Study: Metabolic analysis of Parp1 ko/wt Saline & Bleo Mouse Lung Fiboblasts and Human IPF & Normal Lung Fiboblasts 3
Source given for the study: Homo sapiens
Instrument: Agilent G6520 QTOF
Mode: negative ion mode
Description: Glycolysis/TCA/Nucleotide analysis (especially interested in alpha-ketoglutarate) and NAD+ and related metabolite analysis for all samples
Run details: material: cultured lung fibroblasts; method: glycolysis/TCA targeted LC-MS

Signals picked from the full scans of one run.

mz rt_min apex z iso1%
150.934 7.74 7.6e2 - -
828.984 7.74 7.3e2 - -
227.125 7.76 7.8e2 - -
271.086 7.77 6.3e2 - -
380.986 7.77 5.7e2 - -
250.039 7.77 5.1e2 - -
211.069 7.79 6.1e2 - -
293.176 7.79 5.1e2 - -
481.961 7.79 5.0e2 - -
357.930 7.81 8.9e2 - -
299.001 7.81 8.7e2 - -
347.008 7.81 7.6e2 - -
1036.061 7.81 5.3e2 - -
173.956 7.81 5.2e2 - -
796.014 7.82 6.0e2 - -
311.166 7.82 4.7e2 - -
941.002 7.84 1.1e3 - -
176.988 7.84 1.1e3 - -
603.954 7.84 5.7e2 - -
909.997 7.84 4.7e2 - -
136.891 7.86 6.5e2 - -
157.085 7.86 4.8e2 - -
199.171 7.87 6.3e2 - -
113.022 7.87 5.5e2 - -
61.989 7.87 4.9e2 - -
253.216 7.89 8.5e2 - -
130.992 7.89 5.2e2 - -
469.946 7.91 6.0e2 - -
274.052 7.92 7.0e2 - -
118.970 7.92 5.1e2 - -
796.023 7.96 6.8e2 - -
1176.235 7.96 6.5e2 - -
223.022 7.97 6.0e2 - -
185.150 7.97 6.0e2 - -
152.937 7.97 4.9e2 - -
1046.005 7.99 8.2e2 - -
187.098 7.99 6.0e2 - -
181.007 7.99 5.5e2 - -
423.091 7.99 5.3e2 - -
121.030 8.01 1.1e3 - -
441.330 8.02 7.7e2 - -
449.098 8.02 5.2e2 - -
209.069 8.06 7.9e2 - -
380.980 8.06 5.8e2 - -
312.905 8.07 8.2e2 - -
305.019 8.07 8.0e2 - -
709.941 8.07 5.8e2 - -
984.989 8.07 5.0e2 - -
136.892 8.09 5.6e2 - -
253.214 8.11 9.3e2 - -
882.991 8.11 4.9e2 - -
332.913 8.11 4.9e2 - -
197.060 8.11 4.6e2 - -
263.055 8.12 1.2e3 - -
194.905 8.12 6.2e2 - -
272.188 8.12 5.9e2 - -
211.063 8.12 4.9e2 - -
115.039 8.14 5.5e2 - -
286.105 8.14 5.1e2 - -
1009.021 8.14 4.7e2 - -
352.855 8.14 4.6e2 - -
235.180 8.16 1.1e3 - -
150.936 8.16 6.2e2 - -
828.987 8.16 6.0e2 - -
134.047 8.16 4.9e2 - -
262.062 8.17 6.1e2 - -
347.010 8.17 5.6e2 - -
1006.980 8.17 5.1e2 - -
481.963 8.21 5.4e2 - -
316.064 8.21 4.7e2 - -
116.073 8.22 5.8e2 - -
183.006 8.24 6.7e2 - -
271.085 8.26 6.8e2 - -
293.177 8.27 7.2e2 - -
250.039 8.27 6.2e2 - -
982.300 8.29 6.8e2 - -
150.939 8.29 5.7e2 - -
174.989 8.31 7.3e2 - -
92.928 8.31 5.9e2 - -
435.083 8.32 9.1e2 - -
209.065 8.34 7.5e2 - -
130.087 8.34 6.1e2 - -
176.987 8.36 1.0e3 - -
312.906 8.36 9.5e2 - -
199.169 8.36 8.2e2 - -
249.974 8.36 6.3e2 - -
142.024 8.36 6.2e2 - -
909.996 8.36 5.2e2 - -
269.246 8.37 7.3e2 - -
345.085 8.37 6.4e2 - -
271.154 8.37 5.0e2 - -
211.066 8.37 4.9e2 - -
1034.983 8.39 5.1e2 - -
381.090 8.39 4.8e2 - -
258.170 8.40 1.0e3 - -
1010.017 8.40 4.6e2 - -
113.020 8.42 5.1e2 - -
177.040 8.44 8.9e2 - -
1005.007 8.44 5.4e2 - -
152.937 8.44 4.8e2 - -
984.971 8.44 4.6e2 - -
223.021 8.45 7.6e2 - -
274.050 8.47 6.5e2 - -
129.054 8.47 5.7e2 - -
242.315 8.49 6.1e2 - -
187.098 8.49 5.7e2 - -
347.011 8.49 4.9e2 - -
1034.994 8.50 5.5e2 - -
962.994 8.50 5.1e2 - -
423.089 8.50 4.7e2 - -
223.017 8.52 8.6e2 - -
194.906 8.52 6.4e2 - -
305.020 8.52 5.5e2 - -
882.015 8.52 5.1e2 - -
909.052 8.52 5.1e2 - -
271.158 8.52 5.0e2 - -
173.956 8.54 4.9e2 - -
185.152 8.54 4.8e2 - -
417.071 8.55 6.7e2 - -
116.073 8.57 6.2e2 - -
250.036 8.57 5.4e2 - -
757.976 8.57 5.2e2 - -
271.154 8.57 5.0e2 - -
1010.022 8.57 4.6e2 - -
176.987 8.59 8.1e2 - -
299.002 8.59 8.0e2 - -
269.245 8.59 6.9e2 - -
209.067 8.60 7.2e2 - -
174.954 8.60 5.7e2 - -
1008.007 8.62 1.0e3 - -
253.216 8.62 8.8e2 - -
884.008 8.64 6.3e2 - -
136.894 8.64 5.1e2 - -
152.936 8.65 6.4e2 - -
229.144 8.65 5.6e2 - -
392.285 8.67 9.9e2 - -
274.054 8.67 8.2e2 - -
130.086 8.67 7.3e2 - -
603.956 8.67 6.8e2 - -
183.005 8.69 5.3e2 - -
129.093 8.70 8.7e2 - -
388.819 8.72 5.6e2 - -
1005.003 8.74 5.2e2 - -
325.016 8.75 6.2e2 - -
276.930 8.75 4.8e2 - -
271.156 8.77 4.8e2 - -
305.019 8.79 8.5e2 - -
449.097 8.79 6.5e2 - -
339.024 8.79 5.2e2 - -
288.910 8.80 4.6e2 - -
435.083 8.82 9.8e2 - -
603.959 8.82 6.5e2 - -
223.021 8.82 5.7e2 - -
136.934 8.82 5.4e2 - -
173.956 8.82 5.2e2 - -
257.925 8.82 4.9e2 - -
286.908 8.84 6.6e2 - -
982.411 8.85 5.1e2 - -
138.019 8.87 7.2e2 - -
116.971 8.89 1.0e3 - -
177.040 8.89 9.0e2 - -
264.138 8.89 5.1e2 - -
279.234 8.90 5.5e2 - -
194.906 8.90 4.6e2 - -
130.089 8.92 5.6e2 - -
715.972 8.92 5.5e2 - -
249.975 8.92 5.3e2 - -
229.162 8.94 7.5e2 - -
299.005 8.95 6.9e2 - -
884.004 8.98 5.9e2 - -
293.178 8.98 5.4e2 - -
347.010 9.00 6.3e2 - -
603.956 9.00 6.0e2 - -
274.051 9.05 8.6e2 - -
325.017 9.08 6.0e2 - -
249.972 9.08 5.7e2 - -
316.061 9.08 5.5e2 - -
1045.994 9.10 6.4e2 - -
858.975 9.10 5.7e2 - -
279.231 9.10 4.8e2 - -
330.919 9.12 1.1e3 - -
280.977 9.12 4.6e2 - -
345.088 9.13 6.5e2 - -
388.827 9.13 4.9e2 - -
1043.030 9.15 6.9e2 - -
197.806 9.15 5.9e2 - -
293.175 9.15 5.4e2 - -
299.002 9.17 8.6e2 - -
994.030 9.17 6.6e2 - -
124.007 9.18 1.1e3 - -
257.922 9.18 5.9e2 - -
194.906 9.18 5.3e2 - -
209.069 9.20 7.8e2 - -
1045.998 9.20 6.1e2 - -
269.243 9.20 5.0e2 - -
209.935 9.20 4.7e2 - -
281.248 9.22 9.9e2 - -
177.036 9.22 6.7e2 - -
158.124 9.22 5.0e2 - -
142.018 9.22 4.9e2 - -
130.086 9.23 7.9e2 - -
314.902 9.23 5.7e2 - -
325.014 9.23 5.6e2 - -
709.950 9.23 5.1e2 - -
136.890 9.23 4.9e2 - -
263.051 9.27 9.5e2 - -
235.178 9.27 9.5e2 - -
174.991 9.27 7.9e2 - -
345.088 9.27 6.8e2 - -
157.085 9.28 4.7e2 - -
187.093 9.30 5.5e2 - -
177.040 9.33 1.1e3 - -
183.008 9.33 5.8e2 - -
228.162 9.33 4.7e2 - -
305.020 9.35 6.5e2 - -
223.018 9.35 6.4e2 - -
183.003 9.35 5.5e2 - -
245.043 9.37 1.1e3 - -
796.022 9.37 4.9e2 - -
1036.054 9.37 4.7e2 - -
142.022 9.38 4.9e2 - -
305.015 9.40 6.4e2 - -
225.077 9.42 6.2e2 - -
340.995 9.42 4.8e2 - -
230.985 9.42 4.7e2 - -
271.085 9.43 8.5e2 - -
209.069 9.43 8.2e2 - -
174.986 9.43 6.7e2 - -
968.993 9.43 6.3e2 - -
1005.000 9.43 4.6e2 - -
1008.003 9.47 9.5e2 - -
223.020 9.47 5.8e2 - -
130.991 9.47 5.2e2 - -
332.913 9.48 6.4e2 - -
281.245 9.50 8.1e2 - -
174.990 9.50 7.0e2 - -
242.177 9.50 5.5e2 - -
469.946 9.52 4.6e2 - -
129.091 9.53 1.1e3 - -
116.969 9.53 8.7e2 - -
417.075 9.53 6.6e2 - -
263.055 9.55 8.8e2 - -
115.040 9.55 5.6e2 - -
347.009 9.55 5.5e2 - -
152.000 9.55 5.1e2 - -
989.000 9.56 4.9e2 - -
249.973 9.58 6.5e2 - -
194.905 9.58 6.0e2 - -
1046.006 9.58 5.8e2 - -
257.922 9.58 5.1e2 - -
142.020 9.60 6.2e2 - -
380.995 9.60 5.1e2 - -
116.970 9.65 1.0e3 - -
276.931 9.65 4.7e2 - -
281.247 9.66 1.1e3 - -
994.026 9.66 6.0e2 - -
305.023 9.66 5.5e2 - -
1010.020 9.68 4.8e2 - -
330.916 9.70 8.9e2 - -
253.216 9.70 8.9e2 - -
177.037 9.70 7.0e2 - -
332.916 9.70 5.7e2 - -
882.026 9.70 5.0e2 - -
288.908 9.70 4.7e2 - -
417.069 9.73 5.7e2 - -
245.043 9.75 1.1e3 - -
271.085 9.75 6.1e2 - -
423.092 9.75 5.5e2 - -
263.051 9.78 9.2e2 - -
262.059 9.78 5.3e2 - -
1063.019 9.78 5.1e2 - -
250.038 9.80 5.3e2 - -
1005.009 9.81 5.5e2 - -
262.065 9.83 6.7e2 - -
757.981 9.83 5.8e2 - -
709.939 9.83 5.5e2 - -
161.008 9.83 5.5e2 - -
305.020 9.85 7.2e2 - -
269.244 9.85 6.3e2 - -
999.006 9.90 4.7e2 - -
209.067 9.91 6.3e2 - -
1080.008 9.93 6.0e2 - -
332.918 9.93 4.7e2 - -
161.011 9.95 5.2e2 - -
257.923 9.95 5.0e2 - -
171.101 9.98 9.6e2 - -
316.064 9.98 5.1e2 - -
152.938 9.98 4.8e2 - -
250.038 10.00 5.7e2 - -
136.934 10.00 4.7e2 - -
1034.991 10.01 5.3e2 - -
177.040 10.05 7.3e2 - -
332.915 10.05 5.2e2 - -
158.125 10.05 5.1e2 - -
174.953 10.05 4.8e2 - -
796.029 10.05 4.6e2 - -
241.216 10.06 1.1e3 - -
271.158 10.06 6.7e2 - -
133.049 10.06 5.0e2 - -
173.955 10.06 5.0e2 - -
897.012 10.06 4.7e2 - -
209.934 10.08 5.1e2 - -
180.998 10.10 6.0e2 - -
199.169 10.11 7.9e2 - -
417.070 10.11 5.2e2 - -
269.249 10.11 4.7e2 - -
235.179 10.14 8.4e2 - -
136.959 10.14 6.6e2 - -
994.017 10.14 5.4e2 - -
312.907 10.16 9.2e2 - -
299.002 10.16 7.8e2 - -
305.016 10.18 8.0e2 - -
1176.234 10.18 7.1e2 1 44
693.967 10.18 6.2e2 - -
969.009 10.18 5.5e2 - -
187.096 10.18 5.1e2 - -
882.028 10.18 4.6e2 - -
174.990 10.19 6.5e2 - -
250.041 10.19 6.5e2 - -
1034.997 10.19 5.0e2 - -
263.052 10.21 9.8e2 - -
116.073 10.21 4.8e2 - -
245.039 10.23 9.2e2 - -
249.976 10.23 5.2e2 - -
245.042 10.24 7.0e2 - -
332.915 10.24 5.9e2 - -
162.839 10.24 4.7e2 - -
305.020 10.26 8.5e2 - -
177.038 10.26 5.4e2 - -
330.918 10.28 1.1e3 - -
909.057 10.28 4.8e2 - -
271.161 10.29 5.6e2 - -
693.968 10.31 6.5e2 - -
316.060 10.31 5.6e2 - -
332.910 10.31 5.1e2 - -
177.042 10.36 5.5e2 - -
269.248 10.36 4.9e2 - -
208.072 10.38 7.5e2 - -
357.932 10.38 5.6e2 - -
1176.224 10.41 7.4e2 - -
162.077 10.46 6.0e2 - -
994.029 10.46 5.5e2 - -
142.019 10.46 4.7e2 - -
136.962 10.48 8.8e2 - -
159.845 10.49 5.3e2 - -
195.808 10.53 5.1e2 - -
138.019 10.54 5.7e2 - -
186.113 10.54 5.6e2 - -
305.016 10.54 5.5e2 - -
197.807 10.56 6.6e2 - -
250.041 10.56 5.4e2 - -
76.955 10.56 5.2e2 - -
136.892 10.61 6.4e2 - -
1063.020 10.61 5.8e2 - -
209.067 10.61 5.7e2 - -
208.071 10.63 6.9e2 - -
1080.010 10.63 5.9e2 - -
235.176 10.63 5.2e2 - -
1010.019 10.63 5.0e2 - -
299.006 10.64 7.3e2 - -
223.020 10.64 6.4e2 - -
989.022 10.64 4.9e2 - -
262.059 10.66 4.7e2 - -
233.926 10.69 5.3e2 - -
755.982 10.71 1.1e3 - -
176.986 10.71 8.2e2 - -
176.046 10.71 7.9e2 - -
728.994 10.71 6.9e2 - -
305.023 10.71 6.3e2 - -
909.052 10.71 5.7e2 - -
263.052 10.74 6.4e2 - -
138.019 10.76 7.5e2 - -
1007.989 10.76 7.0e2 - -
227.200 10.77 1.0e3 - -
241.072 10.77 5.0e2 - -
939.997 10.79 8.2e2 - -
693.970 10.81 6.9e2 - -
274.049 10.81 6.3e2 - -
245.039 10.82 5.6e2 - -
281.248 10.84 1.1e3 - -
339.030 10.89 6.9e2 - -
241.072 10.89 5.4e2 - -
162.838 10.89 5.3e2 - -
223.021 10.92 5.1e2 - -
176.983 10.96 6.1e2 - -
195.808 10.96 6.1e2 - -
982.431 10.96 5.3e2 - -
234.924 10.96 5.2e2 - -
209.066 10.96 4.9e2 - -
138.019 10.97 7.3e2 - -
233.922 10.97 6.6e2 - -
177.041 10.97 5.9e2 - -
130.087 10.99 6.5e2 - -
1010.025 11.01 5.1e2 - -
136.964 11.02 8.8e2 - -
299.005 11.04 7.7e2 - -
124.041 11.04 7.4e2 - -
271.157 11.04 6.6e2 - -
757.982 11.04 5.1e2 - -
1176.236 11.06 6.5e2 - -
